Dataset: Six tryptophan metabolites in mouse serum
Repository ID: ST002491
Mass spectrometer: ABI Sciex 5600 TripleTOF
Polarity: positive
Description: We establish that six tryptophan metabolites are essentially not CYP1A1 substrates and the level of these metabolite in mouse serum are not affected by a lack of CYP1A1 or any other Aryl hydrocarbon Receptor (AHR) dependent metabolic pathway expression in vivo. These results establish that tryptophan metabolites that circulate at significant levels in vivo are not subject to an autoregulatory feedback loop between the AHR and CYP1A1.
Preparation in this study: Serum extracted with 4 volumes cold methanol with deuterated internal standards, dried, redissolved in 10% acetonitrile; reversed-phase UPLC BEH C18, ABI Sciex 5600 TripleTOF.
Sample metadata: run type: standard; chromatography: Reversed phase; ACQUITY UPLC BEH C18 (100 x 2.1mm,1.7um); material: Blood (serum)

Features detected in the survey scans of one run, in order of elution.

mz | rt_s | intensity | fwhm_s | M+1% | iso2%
327.180 | 430 | 2.2e2 | 12 | - | -
83.939 | 430 | 1.7e2 | 10 | - | -
279.160 | 430 | 1.7e2 | 14 | - | -
263.897 | 430 | 1.2e2 | 17 | - | -
69.015 | 430 | 1.2e2 | 24 | - | -
484.350 | 430 | 1.1e2 | 31 | - | -
161.013 | 430 | 9.6e1 | 26 | - | -
199.130 | 433 | 4.0e2 | 14 | - | -
67.522 | 433 | 4.3e1 | 38 | - | -
273.167 | 435 | 1.3e3 | 21 | 13 | -
133.083 | 440 | 9.1e2 | 7 | - | -
336.129 | 440 | 1.4e2 | 74 | - | -
241.142 | 440 | 9.2e1 | 31 | - | -
174.955 | 440 | 7.6e1 | 55 | - | -
158.002 | 440 | 6.7e1 | 36 | - | -
302.020 | 442 | 1.2e3 | 7 | - | -
299.148 | 442 | 1.1e3 | 12 | - | -
165.075 | 442 | 4.0e2 | 12 | - | -
261.133 | 442 | 3.5e2 | 19 | - | -
126.964 | 442 | 3.1e2 | 45 | - | -
459.255 | 442 | 3.0e2 | 12 | - | -
163.075 | 442 | 2.7e2 | 12 | - | -
219.897 | 442 | 2.0e2 | 12 | - | -
432.264 | 442 | 2.0e2 | 10 | - | -
186.981 | 442 | 2.0e2 | 17 | - | -
287.146 | 442 | 1.9e2 | 26 | - | -
445.240 | 442 | 1.8e2 | 21 | - | -
117.959 | 442 | 1.7e2 | 29 | - | -
155.069 | 442 | 1.6e2 | 19 | - | -
332.211 | 442 | 1.5e2 | 19 | - | -
184.986 | 442 | 1.5e2 | 29 | - | -
156.042 | 442 | 1.3e2 | 59 | - | -
107.086 | 442 | 1.3e2 | 19 | - | -
237.865 | 442 | 1.3e2 | 24 | - | -
115.938 | 442 | 1.2e2 | 14 | - | -
67.999 | 442 | 1.2e2 | 14 | - | -
69.045 | 442 | 1.0e2 | 29 | - | -
98.985 | 442 | 8.3e1 | 21 | - | -
199.094 | 444 | 7.2e2 | 33 | - | -
135.081 | 444 | 3.3e2 | 10 | - | -
398.064 | 444 | 2.0e2 | 14 | - | -
445.277 | 444 | 2.0e2 | 14 | - | -
447.290 | 444 | 1.9e2 | 38 | - | -
241.070 | 444 | 1.6e2 | 17 | - | -
293.196 | 444 | 1.6e2 | 33 | - | -
125.095 | 444 | 1.3e2 | 17 | - | -
239.126 | 444 | 1.2e2 | 17 | - | -
355.070 | 444 | 1.2e2 | 14 | - | -
153.091 | 444 | 1.0e2 | 33 | - | -
305.158 | 444 | 9.7e1 | 26 | - | -
204.097 | 444 | 8.3e1 | 14 | - | -
269.101 | 444 | 5.3e1 | 29 | - | -
171.100 | 447 | 1.7e2 | 19 | - | -
138.975 | 447 | 1.5e2 | 112 | - | -
287.149 | 447 | 1.4e2 | 24 | - | -
209.080 | 447 | 1.3e2 | 14 | - | -
316.181 | 447 | 1.2e2 | 43 | - | -
467.327 | 447 | 1.1e2 | 24 | - | -
262.857 | 447 | 1.1e2 | 19 | - | -
414.266 | 447 | 1.0e2 | 14 | - | -
141.070 | 447 | 1.0e2 | 24 | - | -
349.180 | 447 | 7.9e1 | 21 | - | -
181.927 | 447 | 6.6e1 | 38 | - | -
758.570 | 449 | 1.9e2 | 29 | - | -
369.192 | 452 | 2.0e2 | 43 | - | -
223.134 | 452 | 1.6e2 | 29 | - | -
302.163 | 452 | 1.4e2 | 14 | - | -
211.133 | 452 | 1.4e2 | 17 | - | -
183.101 | 452 | 1.3e2 | 24 | - | -
111.009 | 452 | 1.0e2 | 21 | - | -
299.114 | 452 | 7.6e1 | 21 | - | -
157.967 | 452 | 6.2e1 | 24 | - | -
300.154 | 454 | 4.2e2 | 24 | - | -
271.116 | 454 | 2.8e2 | 19 | - | -
281.135 | 454 | 2.6e2 | 12 | - | -
295.151 | 454 | 2.2e2 | 12 | - | -
517.303 | 454 | 2.0e2 | 17 | - | -
129.053 | 454 | 1.9e2 | 12 | - | -
207.100 | 454 | 1.9e2 | 19 | - | -
112.007 | 454 | 1.8e2 | 17 | - | -
197.116 | 454 | 1.7e2 | 7 | - | -
229.141 | 454 | 1.7e2 | 24 | - | -
62.024 | 454 | 1.3e2 | 38 | - | -
103.955 | 454 | 1.3e2 | 29 | - | -
341.095 | 454 | 1.2e2 | 33 | - | -
384.310 | 454 | 1.2e2 | 21 | - | -
67.522 | 454 | 1.1e2 | 21 | - | -
209.116 | 454 | 1.1e2 | 59 | - | -
357.151 | 454 | 1.0e2 | 29 | - | -
55.008 | 456 | 3.4e2 | 26 | - | -
245.099 | 459 | 4.5e1 | 12 | - | -
351.235 | 461 | 2.0e2 | 17 | - | -
267.120 | 461 | 1.1e2 | 45 | - | -
243.884 | 461 | 7.4e1 | 14 | - | -
401.215 | 463 | 4.1e2 | 38 | - | -
525.363 | 463 | 2.9e2 | 12 | - | -
475.289 | 463 | 2.8e2 | 33 | - | -
293.855 | 463 | 2.2e2 | 33 | - | -
225.109 | 463 | 2.1e2 | 12 | - | -
371.318 | 463 | 2.0e2 | 12 | - | -
161.012 | 463 | 1.9e2 | 19 | - | -
89.507 | 463 | 1.8e2 | 24 | - | -
294.862 | 463 | 1.5e2 | 26 | - | -
234.097 | 463 | 1.4e2 | 33 | - | -
315.143 | 463 | 1.3e2 | 31 | - | -
109.943 | 463 | 1.3e2 | 43 | - | -
141.091 | 463 | 1.2e2 | 67 | - | -
214.113 | 463 | 1.1e2 | 14 | - | -
143.107 | 463 | 7.6e1 | 36 | - | -
325.163 | 463 | 6.9e1 | 48 | - | -
76.486 | 463 | 6.7e1 | 19 | - | -
181.121 | 463 | 6.0e1 | 33 | - | -
195.913 | 466 | 3.1e2 | 12 | - | -
414.271 | 466 | 2.7e2 | 7 | - | -
393.296 | 466 | 2.5e2 | 52 | - | -
149.023 | 466 | 2.2e2 | 12 | - | -
139.987 | 466 | 2.0e2 | 12 | - | -
110.960 | 466 | 1.7e2 | 59 | - | -
330.195 | 466 | 1.4e2 | 24 | - | -
119.087 | 466 | 1.4e2 | 36 | - | -
184.886 | 466 | 1.4e2 | 10 | - | -
153.055 | 466 | 1.1e2 | 21 | - | -
115.076 | 466 | 1.1e2 | 17 | - | -
167.918 | 466 | 1.1e2 | 29 | - | -
339.178 | 466 | 9.8e1 | 24 | - | -
184.925 | 466 | 9.0e1 | 21 | - | -
140.995 | 468 | 6.1e1 | 17 | - | -
218.211 | 471 | 6.1e2 | 12 | - | -
276.115 | 471 | 8.4e1 | 26 | - | -
158.154 | 471 | 7.8e1 | 36 | - | -
230.889 | 471 | 6.8e1 | 43 | - | -
155.068 | 471 | 5.6e1 | 14 | - | -
179.106 | 473 | 1.9e2 | 21 | - | -
429.246 | 473 | 1.7e2 | 33 | - | -
453.308 | 473 | 1.3e2 | 62 | - | -
327.178 | 473 | 1.2e2 | 38 | - | -
197.116 | 473 | 1.2e2 | 43 | - | -
418.249 | 473 | 1.1e2 | 33 | - | -
352.239 | 473 | 1.1e2 | 36 | - | -
338.223 | 473 | 1.0e2 | 31 | - | -
265.862 | 473 | 9.0e1 | 24 | - | -
359.205 | 475 | 4.9e2 | 12 | - | -
313.142 | 475 | 2.5e2 | 36 | - | -
215.090 | 475 | 2.4e2 | 10 | - | -
357.189 | 475 | 2.2e2 | 29 | - | -
349.190 | 475 | 2.2e2 | 10 | - | -
311.147 | 475 | 2.1e2 | 14 | - | -
393.212 | 475 | 1.8e2 | 17 | - | -
358.200 | 475 | 1.7e2 | 19 | - | -
228.089 | 475 | 1.4e2 | 10 | - | -
495.310 | 475 | 1.2e2 | 12 | - | -
177.090 | 475 | 1.0e2 | 21 | - | -
134.081 | 475 | 9.2e1 | 55 | - | -
183.063 | 475 | 8.8e1 | 67 | - | -
253.180 | 475 | 8.8e1 | 69 | - | -
139.074 | 475 | 7.7e1 | 31 | - | -
185.924 | 475 | 7.5e1 | 64 | - | -
94.966 | 475 | 6.3e1 | 21 | - | -
321.131 | 478 | 9.9e2 | 10 | - | -
759.576 | 478 | 3.4e2 | 19 | - | -
313.162 | 478 | 2.9e2 | 64 | - | -
410.281 | 478 | 1.8e2 | 21 | - | -
235.168 | 478 | 1.7e2 | 26 | - | -
117.958 | 478 | 1.6e2 | 7 | - | -
517.301 | 478 | 1.5e2 | 19 | - | -
205.083 | 478 | 1.4e2 | 12 | - | -
135.926 | 478 | 1.0e2 | 33 | - | -
343.135 | 478 | 9.3e1 | 24 | - | -
207.099 | 478 | 8.4e1 | 59 | - | -
87.936 | 478 | 8.4e1 | 36 | - | -
151.037 | 478 | 8.2e1 | 29 | - | -
213.148 | 478 | 7.5e1 | 33 | - | -
225.915 | 478 | 6.7e1 | 21 | - | -
204.097 | 478 | 6.4e1 | 19 | - | -
329.159 | 480 | 4.0e2 | 21 | - | -
237.146 | 480 | 8.2e1 | 14 | - | -
161.095 | 482 | 2.1e2 | 19 | - | -
314.907 | 482 | 9.6e1 | 26 | - | -
153.126 | 482 | 7.3e1 | 97 | - | -
186.222 | 485 | 1.4e3 | 10 | - | -
431.261 | 485 | 3.0e2 | 88 | - | -
415.232 | 485 | 1.9e2 | 12 | - | -
384.305 | 485 | 1.0e2 | 40 | - | -
191.106 | 485 | 8.1e1 | 31 | - | -
120.968 | 485 | 8.0e1 | 38 | - | -
178.123 | 485 | 7.1e1 | 59 | - | -
115.940 | 485 | 7.0e1 | 21 | - | -
161.013 | 485 | 6.3e1 | 19 | - | -
782.563 | 487 | 3.1e2 | 10 | - | -
239.125 | 487 | 3.1e2 | 10 | - | -
395.263 | 487 | 2.9e2 | 26 | - | -
459.263 | 487 | 2.5e2 | 17 | - | -
368.269 | 487 | 2.3e2 | 19 | - | -
125.963 | 487 | 2.2e2 | 12 | - | -
183.101 | 487 | 1.7e2 | 12 | - | -
223.128 | 487 | 1.4e2 | 19 | - | -
235.132 | 487 | 1.3e2 | 52 | - | -
484.353 | 487 | 1.2e2 | 26 | - | -
181.084 | 487 | 9.6e1 | 24 | - | -
153.092 | 487 | 8.8e1 | 19 | - | -
260.889 | 487 | 7.7e1 | 24 | - | -
158.002 | 487 | 7.5e1 | 26 | - | -
111.967 | 487 | 6.3e1 | 14 | - | -
236.168 | 490 | 7.3e2 | 14 | - | -
426.310 | 490 | 1.2e2 | 24 | - | -
247.893 | 490 | 8.1e1 | 48 | - | -
193.083 | 490 | 7.5e1 | 31 | - | -
302.165 | 490 | 6.7e1 | 48 | - | -
237.169 | 492 | 1.3e2 | 36 | - | -
372.104 | 492 | 1.0e2 | 36 | - | -
221.154 | 492 | 7.5e1 | 12 | - | -
233.079 | 494 | 5.9e2 | 14 | - | -
211.132 | 494 | 6.7e1 | 21 | - | -
467.320 | 497 | 2.6e2 | 64 | - | -
385.221 | 497 | 1.3e2 | 24 | - | -
195.100 | 497 | 1.3e2 | 93 | - | -
209.936 | 497 | 1.3e2 | 105 | - | -
542.396 | 497 | 1.3e2 | 19 | - | -
505.335 | 497 | 1.3e2 | 33 | - | -
445.121 | 497 | 1.2e2 | 17 | - | -
583.405 | 497 | 1.1e2 | 17 | - | -
262.858 | 497 | 1.0e2 | 14 | - | -
470.334 | 497 | 9.9e1 | 21 | - | -
165.089 | 497 | 9.3e1 | 24 | - | -
300.151 | 497 | 8.8e1 | 36 | - | -
541.396 | 497 | 8.0e1 | 21 | - | -
255.157 | 497 | 7.9e1 | 21 | - | -
94.966 | 497 | 6.7e1 | 24 | - | -
184.963 | 497 | 6.0e1 | 21 | - | -
54.497 | 497 | 5.9e1 | 38 | - | -
460.261 | 497 | 5.7e1 | 33 | - | -
327.078 | 497 | 5.2e1 | 33 | - | -
289.201 | 497 | 4.9e1 | 26 | - | -
202.217 | 499 | 1.3e3 | 7 | - | -
285.131 | 499 | 5.7e2 | 31 | - | -
425.311 | 499 | 3.3e2 | 19 | - | -
261.130 | 499 | 3.2e2 | 14 | - | -
309.134 | 499 | 2.6e2 | 14 | - | -
806.564 | 499 | 2.5e2 | 10 | - | -
487.288 | 499 | 2.5e2 | 17 | - | -
271.116 | 499 | 2.2e2 | 109 | - | -
293.192 | 499 | 2.1e2 | 33 | - | -
225.111 | 499 | 2.0e2 | 10 | - | -
274.170 | 499 | 1.9e2 | 12 | - | -
221.116 | 499 | 1.8e2 | 14 | - | -
295.151 | 499 | 1.7e2 | 45 | - | -
299.113 | 499 | 1.5e2 | 14 | - | -
373.102 | 499 | 1.3e2 | 26 | - | -
115.075 | 499 | 1.3e2 | 38 | - | -
337.222 | 499 | 1.3e2 | 86 | - | -
253.141 | 499 | 1.2e2 | 24 | - | -
345.189 | 499 | 1.2e2 | 14 | - | -
256.079 | 499 | 1.2e2 | 52 | - | -
111.009 | 499 | 9.8e1 | 31 | - | -
67.522 | 499 | 9.2e1 | 33 | - | -
291.860 | 499 | 8.5e1 | 36 | - | -
82.014 | 499 | 8.4e1 | 69 | - | -
512.345 | 499 | 8.4e1 | 19 | - | -
267.157 | 499 | 8.1e1 | 21 | - | -
201.074 | 499 | 7.0e1 | 21 | - | -
186.982 | 499 | 5.1e1 | 24 | - | -
237.110 | 501 | 1.3e2 | 19 | - | -
525.364 | 501 | 9.6e1 | 48 | - | -
454.303 | 501 | 8.6e1 | 48 | - | -
392.817 | 501 | 7.7e1 | 17 | - | -
373.184 | 504 | 2.1e2 | 26 | - | -
395.268 | 504 | 1.1e2 | 29 | - | -
109.101 | 504 | 8.0e1 | 55 | - | -
307.150 | 504 | 6.0e1 | 36 | - | -
315.145 | 504 | 5.9e1 | 24 | - | -
301.073 | 504 | 5.8e1 | 21 | - | -
55.010 | 506 | 3.0e2 | 43 | - | -
780.556 | 509 | 2.5e2 | 21 | - | -
336.129 | 509 | 1.6e2 | 45 | - | -
387.199 | 509 | 1.5e2 | 29 | - | -
272.154 | 509 | 1.4e2 | 126 | - | -
437.236 | 509 | 1.4e2 | 90 | - | -
503.289 | 509 | 1.2e2 | 24 | - | -
151.035 | 509 | 1.0e2 | 36 | - | -
258.141 | 509 | 9.9e1 | 24 | - | -
396.262 | 509 | 9.2e1 | 38 | - | -
267.122 | 509 | 9.2e1 | 29 | - | -
276.119 | 509 | 7.4e1 | 26 | - | -
140.961 | 509 | 5.8e1 | 48 | - | -
343.173 | 511 | 4.0e2 | 59 | - | -
249.183 | 511 | 2.6e2 | 24 | - | -
245.076 | 511 | 1.7e2 | 43 | - | -
397.187 | 511 | 1.6e2 | 50 | - | -
174.954 | 511 | 1.4e2 | 17 | - | -
301.140 | 511 | 1.4e2 | 59 | - | -
296.864 | 511 | 1.4e2 | 12 | - | -
374.222 | 511 | 1.3e2 | 12 | - | -
158.154 | 511 | 1.2e2 | 21 | - | -
214.113 | 511 | 1.2e2 | 50 | - | -
285.881 | 511 | 1.1e2 | 38 | - | -
112.006 | 511 | 1.1e2 | 24 | - | -
209.078 | 511 | 9.8e1 | 24 | - | -
307.186 | 511 | 9.5e1 | 29 | - | -
293.135 | 511 | 9.3e1 | 40 | - | -
277.140 | 511 | 9.0e1 | 74 | - | -
169.123 | 511 | 7.9e1 | 17 | - | -
158.001 | 511 | 6.8e1 | 12 | - | -
441.300 | 513 | 5.9e1 | 40 | - | -
412.291 | 516 | 7.7e1 | 36 | - | -
360.209 | 516 | 6.7e1 | 17 | - | -
309.226 | 518 | 4.4e2 | 36 | - | -
345.185 | 518 | 9.3e1 | 31 | - | -
468.323 | 518 | 7.3e1 | 21 | - | -
339.139 | 518 | 6.0e1 | 36 | - | -
517.295 | 520 | 1.6e2 | 17 | - | -
393.180 | 520 | 1.2e2 | 12 | - | -
437.276 | 520 | 1.2e2 | 26 | - | -
144.982 | 520 | 1.1e2 | 33 | - | -
355.175 | 520 | 1.1e2 | 14 | - | -
511.347 | 520 | 1.0e2 | 50 | - | -
138.974 | 520 | 9.2e1 | 17 | - | -
257.100 | 520 | 8.4e1 | 14 | - | -
253.908 | 520 | 7.9e1 | 62 | - | -
281.136 | 520 | 7.3e1 | 24 | - | -
239.162 | 520 | 6.8e1 | 19 | - | -
184.115 | 523 | 1.2e3 | 7 | - | -
255.058 | 523 | 4.6e2 | 10 | - | -
211.094 | 523 | 4.6e2 | 10 | - | -
156.966 | 523 | 3.7e2 | 52 | - | -
190.933 | 523 | 3.5e2 | 88 | - | -
417.211 | 523 | 3.2e2 | 10 | - | -
253.143 | 523 | 2.5e2 | 10 | - | -
409.277 | 523 | 2.3e2 | 36 | - | -
53.844 | 523 | 2.1e2 | 69 | - | -
371.316 | 523 | 1.8e2 | 52 | - | -
211.129 | 523 | 1.7e2 | 10 | - | -
199.131 | 523 | 1.5e2 | 19 | - | -
153.088 | 523 | 1.5e2 | 12 | - | -
309.130 | 523 | 1.4e2 | 31 | - | -
143.107 | 523 | 1.3e2 | 24 | - | -
151.111 | 523 | 1.2e2 | 43 | - | -
209.115 | 523 | 1.1e2 | 67 | - | -
195.122 | 523 | 1.1e2 | 19 | - | -
177.089 | 523 | 8.7e1 | 12 | - | -
330.193 | 523 | 7.2e1 | 14 | - | -
53.939 | 523 | 6.2e1 | 21 | - | -
277.104 | 528 | 1.3e2 | 10 | - | -
267.157 | 528 | 5.6e1 | 19 | - | -
193.084 | 528 | 5.0e1 | 14 | - | -
309.134 | 530 | 9.5e1 | 21 | - | -
294.864 | 530 | 9.4e1 | 19 | - | -
210.932 | 530 | 8.0e1 | 19 | - | -
293.857 | 532 | 2.6e2 | 21 | - | -
445.278 | 532 | 2.2e2 | 14 | - | -
316.181 | 532 | 1.8e2 | 12 | - | -
368.267 | 532 | 1.7e2 | 12 | - | -
454.306 | 532 | 1.5e2 | 21 | - | -
338.220 | 532 | 1.3e2 | 29 | - | -
484.351 | 532 | 1.3e2 | 50 | - | -
191.104 | 532 | 1.2e2 | 31 | - | -
237.147 | 532 | 1.2e2 | 97 | - | -
367.208 | 532 | 1.1e2 | 31 | - | -
221.152 | 532 | 9.4e1 | 45 | - | -
296.860 | 532 | 9.0e1 | 29 | - | -
216.129 | 532 | 7.7e1 | 45 | - | -
314.165 | 532 | 7.4e1 | 19 | - | -
109.101 | 532 | 6.2e1 | 43 | - | -
226.952 | 532 | 6.0e1 | 21 | - | -
413.265 | 535 | 4.8e2 | 14 | - | -
505.331 | 535 | 4.4e2 | 10 | - | -
806.568 | 535 | 3.5e2 | 14 | - | -
82.996 | 535 | 3.3e2 | 537 | - | -
293.196 | 535 | 2.7e2 | 14 | - | -
137.963 | 535 | 2.5e2 | 10 | - | -
221.114 | 535 | 1.9e2 | 12 | - | -
101.963 | 535 | 1.8e2 | 12 | - | -
374.227 | 535 | 1.8e2 | 12 | - | -
223.990 | 535 | 1.8e2 | 36 | - | -
144.985 | 535 | 1.7e2 | 26 | - | -
267.122 | 535 | 1.6e2 | 26 | - | -
219.897 | 535 | 1.6e2 | 12 | - | -
223.129 | 535 | 1.5e2 | 26 | - | -
341.095 | 535 | 1.5e2 | 64 | - | -
337.161 | 535 | 1.4e2 | 7 | - | -
381.188 | 535 | 1.3e2 | 24 | - | -
286.135 | 535 | 1.2e2 | 12 | - | -
533.334 | 535 | 1.2e2 | 36 | - | -
262.856 | 535 | 1.2e2 | 33 | - | -
67.523 | 535 | 1.1e2 | 19 | - | -
247.096 | 535 | 1.1e2 | 10 | - | -
234.098 | 535 | 1.0e2 | 38 | - | -
138.970 | 535 | 9.3e1 | 19 | - | -
402.216 | 535 | 7.9e1 | 19 | - | -
70.990 | 535 | 7.7e1 | 59 | - | -
295.854 | 537 | 8.0e1 | 14 | - | -
313.162 | 542 | 4.1e2 | 83 | - | -
483.354 | 542 | 1.3e2 | 112 | - | -
481.262 | 542 | 1.2e2 | 17 | - | -
503.318 | 542 | 9.8e1 | 14 | - | -
804.553 | 542 | 9.2e1 | 29 | - | -
276.120 | 542 | 5.4e1 | 31 | - | -
125.986 | 544 | 4.3e2 | 14 | - | -
142.965 | 544 | 3.2e2 | 17 | - | -
351.103 | 544 | 2.6e2 | 12 | - | -
279.094 | 544 | 2.6e2 | 17 | - | -
